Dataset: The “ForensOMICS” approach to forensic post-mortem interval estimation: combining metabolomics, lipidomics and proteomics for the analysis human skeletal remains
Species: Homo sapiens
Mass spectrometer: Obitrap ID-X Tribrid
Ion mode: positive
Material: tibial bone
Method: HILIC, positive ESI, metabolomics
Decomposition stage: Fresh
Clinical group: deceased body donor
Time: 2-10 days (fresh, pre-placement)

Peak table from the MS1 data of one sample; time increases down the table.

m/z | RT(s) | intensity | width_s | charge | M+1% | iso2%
697.4510 | 155 | 2.8e5 | 4 | 2 | 117 | -
675.4382 | 155 | 2.5e5 | 5 | 2 | 65 | -
228.1587 | 155 | 2.4e5 | 2 | - | - | -
366.2251 | 155 | 2.3e5 | 2 | - | - | -
516.0068 | 155 | 2.0e5 | 2 | - | - | -
356.1811 | 155 | 2.0e5 | 3 | - | - | -
992.7427 | 155 | 1.9e5 | 25 | - | - | -
680.4761 | 155 | 1.8e5 | 5 | - | - | -
312.2008 | 155 | 1.7e5 | 3 | - | - | -
316.2110 | 155 | 1.7e5 | 4 | - | - | -
443.2859 | 155 | 1.5e5 | 2 | - | - | -
905.6938 | 155 | 1.4e5 | 22 | - | - | -
503.0123 | 155 | 1.4e5 | 2 | - | - | -
482.4042 | 155 | 1.3e5 | 25 | - | - | -
755.4922 | 155 | 1.3e5 | 2 | 2 | 96 | -
374.2648 | 155 | 1.2e5 | 2 | - | - | -
742.4810 | 155 | 1.2e5 | 4 | - | - | -
394.3522 | 155 | 1.2e5 | 4 | - | - | -
568.4770 | 155 | 1.1e5 | 2 | - | - | -
226.1431 | 155 | 1.1e5 | 5 | - | - | -
291.1946 | 155 | 1.1e5 | 4 | - | - | -
253.1639 | 155 | 9.7e4 | 4 | - | - | -
325.1748 | 155 | 9.2e4 | 2 | - | - | -
361.2693 | 155 | 8.9e4 | 3 | - | - | -
383.2286 | 155 | 8.8e4 | 6 | - | - | -
536.4021 | 155 | 8.7e4 | 22 | - | - | -
468.3886 | 155 | 8.7e4 | 16 | - | - | -
556.4403 | 155 | 8.6e4 | 2 | - | - | -
215.1748 | 155 | 8.2e4 | 4 | - | - | -
251.1845 | 155 | 7.9e4 | 7 | - | - | -
297.1539 | 155 | 6.5e4 | 5 | - | - | -
305.3025 | 155 | 6.4e4 | 4 | - | - | -
797.9969 | 155 | 6.2e4 | 6 | - | - | -
370.2323 | 155 | 6.2e4 | 4 | - | - | -
800.0194 | 155 | 5.5e4 | 2 | - | - | -
464.4300 | 155 | 5.4e4 | 8 | - | - | -
501.0144 | 156 | 2.6e5 | 2 | - | - | -
785.5028 | 156 | 2.4e5 | 4 | 2 | 81 | -
346.2581 | 156 | 2.2e5 | 3 | - | - | -
271.1644 | 156 | 2.0e5 | 3 | - | - | -
308.2211 | 156 | 1.9e5 | 3 | - | - | -
807.5166 | 156 | 1.8e5 | 3 | 2 | 86 | -
328.2473 | 156 | 1.5e5 | 3 | - | - | -
441.2699 | 156 | 1.1e5 | 4 | - | - | -
386.2382 | 156 | 1.1e5 | 7 | - | - | -
491.8747 | 156 | 1.0e5 | 26 | - | - | -
342.1652 | 156 | 9.2e4 | 3 | - | - | -
344.2171 | 156 | 8.3e4 | 2 | - | - | -
359.2211 | 156 | 8.2e4 | 3 | - | - | -
309.2052 | 156 | 7.9e4 | 4 | - | - | -
279.1315 | 156 | 5.9e4 | 3 | - | - | -
391.2096 | 156 | 5.7e4 | 4 | - | - | -
351.2158 | 156 | 3.3e5 | 4 | - | - | -
342.2270 | 156 | 3.1e5 | 3 | - | - | -
182.0806 | 156 | 2.7e5 | 3 | - | - | -
330.2016 | 156 | 2.7e5 | 2 | - | - | -
245.1125 | 156 | 2.6e5 | 3 | - | - | -
317.2102 | 156 | 2.5e5 | 3 | - | - | -
333.2051 | 156 | 2.5e5 | 3 | - | - | -
293.1599 | 156 | 2.5e5 | 3 | - | - | -
239.1379 | 156 | 2.3e5 | 3 | - | - | -
284.1596 | 156 | 2.2e5 | 4 | - | - | -
257.1488 | 156 | 2.2e5 | 3 | - | - | -
356.2172 | 156 | 1.9e5 | 3 | - | - | -
269.1488 | 156 | 1.8e5 | 3 | - | - | -
362.2530 | 156 | 1.6e5 | 3 | - | - | -
116.0702 | 156 | 1.4e5 | 3 | - | - | -
353.2315 | 156 | 1.4e5 | 3 | - | - | -
245.1489 | 156 | 1.4e5 | 3 | - | - | -
443.2321 | 156 | 1.4e5 | 5 | - | - | -
231.0969 | 156 | 1.3e5 | 2 | - | - | -
121.9657 | 156 | 1.2e5 | 4 | - | - | -
312.1545 | 156 | 1.2e5 | 3 | - | - | -
197.0914 | 156 | 1.2e5 | 3 | - | - | -
369.2264 | 156 | 1.2e5 | 4 | - | - | -
268.1283 | 156 | 1.2e5 | 3 | - | - | -
293.2103 | 156 | 1.2e5 | 3 | - | - | -
474.2900 | 156 | 1.1e5 | 7 | - | - | -
324.2159 | 156 | 1.0e5 | 3 | - | - | -
402.2330 | 156 | 9.1e4 | 2 | - | - | -
562.3418 | 156 | 9.0e4 | 11 | - | - | -
282.1439 | 156 | 7.6e4 | 3 | - | - | -
156.1014 | 156 | 7.3e4 | 3 | - | - | -
166.0858 | 156 | 6.5e4 | 8 | - | - | -
256.1648 | 157 | 3.7e5 | 2 | - | - | -
211.1435 | 157 | 3.7e5 | 2 | - | - | -
335.2208 | 157 | 3.6e5 | 3 | - | - | -
227.1383 | 157 | 3.6e5 | 3 | - | - | -
334.2369 | 157 | 2.9e5 | 3 | - | - | -
358.3674 | 157 | 2.4e5 | 3 | - | - | -
123.0437 | 157 | 2.1e5 | 2 | - | - | -
450.3206 | 157 | 2.0e5 | 3 | - | - | -
404.2637 | 157 | 2.0e5 | 3 | - | - | -
173.4631 | 157 | 1.9e5 | 6 | - | - | -
213.1228 | 157 | 1.9e5 | 4 | - | - | -
258.2783 | 157 | 1.8e5 | 4 | - | - | -
299.1996 | 157 | 1.8e5 | 3 | - | - | -
430.2641 | 157 | 1.8e5 | 4 | - | - | -
385.2073 | 157 | 1.8e5 | 2 | - | - | -
229.1176 | 157 | 1.8e5 | 2 | - | - | -
315.2019 | 157 | 1.7e5 | 2 | - | - | -
409.2192 | 157 | 1.7e5 | 5 | - | - | -
312.1909 | 157 | 1.6e5 | 3 | - | - | -
393.2249 | 157 | 1.5e5 | 6 | - | - | -
390.2847 | 157 | 1.5e5 | 4 | - | - | -
187.1435 | 157 | 1.5e5 | 2 | - | - | -
364.1857 | 157 | 1.5e5 | 3 | - | - | -
186.2210 | 157 | 1.4e5 | 4 | - | - | -
270.1441 | 157 | 1.4e5 | 5 | - | - | -
128.0702 | 157 | 1.4e5 | 4 | - | - | -
352.2198 | 157 | 1.3e5 | 3 | - | - | -
367.2101 | 157 | 1.3e5 | 4 | - | - | -
355.1969 | 157 | 1.2e5 | 2 | - | - | -
311.2208 | 157 | 1.2e5 | 3 | - | - | -
256.1284 | 157 | 1.2e5 | 6 | - | - | -
382.2198 | 157 | 1.2e5 | 5 | - | - | -
500.3069 | 157 | 1.2e5 | 2 | - | - | -
378.1648 | 157 | 1.2e5 | 4 | - | - | -
460.3114 | 157 | 1.2e5 | 4 | - | - | -
271.1282 | 157 | 1.1e5 | 6 | - | - | -
152.0701 | 157 | 1.1e5 | 3 | - | - | -
452.3212 | 157 | 1.1e5 | 3 | - | - | -
370.2949 | 157 | 1.1e5 | 8 | - | - | -
242.1128 | 157 | 1.0e5 | 2 | - | - | -
172.0963 | 157 | 1.0e5 | 4 | - | - | -
103.9552 | 157 | 9.8e4 | 3 | - | - | -
366.1631 | 157 | 9.7e4 | 6 | - | - | -
267.0943 | 157 | 9.7e4 | 6 | - | - | -
369.2129 | 157 | 9.3e4 | 5 | - | - | -
230.1495 | 157 | 8.9e4 | 3 | - | - | -
480.4253 | 157 | 8.0e4 | 7 | - | - | -
342.2016 | 157 | 8.0e4 | 3 | - | - | -
367.2691 | 157 | 7.8e4 | 5 | - | - | -
378.2008 | 157 | 6.8e4 | 2 | - | - | -
211.1072 | 157 | 6.3e4 | 3 | - | - | -
330.3357 | 157 | 2.9e5 | 3 | - | - | -
173.4602 | 157 | 2.3e5 | 8 | - | - | -
357.3466 | 157 | 2.0e5 | 3 | - | - | -
227.1020 | 157 | 1.8e5 | 5 | - | - | -
401.2387 | 157 | 1.6e5 | 3 | - | - | -
402.3571 | 157 | 1.2e5 | 3 | - | - | -
267.1697 | 157 | 1.2e5 | 3 | - | - | -
341.1811 | 157 | 1.1e5 | 3 | - | - | -
309.2259 | 157 | 7.9e4 | 14 | - | - | -
306.2420 | 158 | 2.9e5 | 2 | - | - | -
284.2060 | 158 | 2.8e5 | 3 | - | - | -
317.2579 | 158 | 2.8e5 | 3 | - | - | -
553.1179 | 158 | 2.6e5 | 2 | - | - | -
233.0780 | 158 | 2.4e5 | 3 | - | - | -
308.1209 | 158 | 2.3e5 | 4 | - | - | -
494.1117 | 158 | 2.0e5 | 3 | - | - | -
243.1333 | 158 | 2.0e5 | 6 | - | - | -
328.2322 | 158 | 1.8e5 | 4 | - | - | -
459.2793 | 158 | 1.6e5 | 2 | - | - | -
241.1176 | 158 | 1.6e5 | 5 | - | - | -
555.1155 | 158 | 1.5e5 | 3 | - | - | -
372.3472 | 158 | 1.5e5 | 4 | - | - | -
453.2088 | 158 | 1.5e5 | 3 | - | - | -
278.1471 | 158 | 1.4e5 | 3 | - | - | -
518.3158 | 158 | 1.4e5 | 4 | - | - | -
372.2592 | 158 | 1.3e5 | 4 | - | - | -
318.2994 | 158 | 1.3e5 | 2 | - | - | -
497.2358 | 158 | 1.1e5 | 3 | - | - | -
416.2849 | 158 | 1.0e5 | 4 | - | - | -
141.0655 | 158 | 9.0e4 | 2 | - | - | -
155.0811 | 158 | 8.7e4 | 2 | - | - | -
400.2542 | 158 | 7.2e4 | 4 | - | - | -
140.1430 | 158 | 7.0e4 | 3 | - | - | -
865.5942 | 158 | 5.9e4 | 12 | - | - | -
581.1492 | 159 | 3.0e5 | 4 | 1 | 28 | 64
525.2869 | 159 | 2.1e5 | 4 | - | - | -
569.3129 | 159 | 1.7e5 | 3 | - | - | -
688.2261 | 159 | 1.5e5 | 3 | - | - | -
329.3154 | 159 | 1.3e5 | 3 | - | - | -
409.1833 | 159 | 1.3e5 | 3 | - | - | -
541.2611 | 159 | 1.3e5 | 3 | - | - | -
252.1312 | 159 | 1.2e5 | 6 | - | - | -
107.0699 | 159 | 1.1e5 | 5 | - | - | -
111.0549 | 159 | 1.1e5 | 2 | - | - | -
365.1572 | 159 | 1.0e5 | 3 | - | - | -
613.3390 | 159 | 1.0e5 | 2 | - | - | -
949.7199 | 159 | 9.8e4 | 4 | - | - | -
254.1129 | 159 | 9.8e4 | 4 | - | - | -
374.1810 | 159 | 9.6e4 | 3 | - | - | -
174.1120 | 159 | 9.5e4 | 4 | - | - | -
583.4085 | 159 | 9.4e4 | 8 | - | - | -
423.2213 | 159 | 8.2e4 | 3 | - | - | -
282.1053 | 159 | 7.2e4 | 2 | - | - | -
137.0705 | 159 | 7.0e4 | 8 | - | - | -
319.3310 | 159 | 6.1e4 | 2 | - | - | -
157.1695 | 159 | 1.9e5 | 3 | - | - | -
115.0862 | 159 | 1.6e5 | 3 | - | - | -
298.1754 | 159 | 1.0e5 | 9 | - | - | -
836.5866 | 159 | 1.0e5 | 6 | - | - | -
651.4535 | 159 | 9.0e4 | 7 | - | - | -
384.2357 | 159 | 4.9e4 | 3 | - | - | -
290.2682 | 160 | 3.6e5 | 3 | - | - | -
392.7484 | 160 | 3.4e5 | 4 | 2 | 38 | -
379.2486 | 160 | 3.3e5 | 4 | - | - | -
370.7354 | 160 | 2.3e5 | 4 | - | - | -
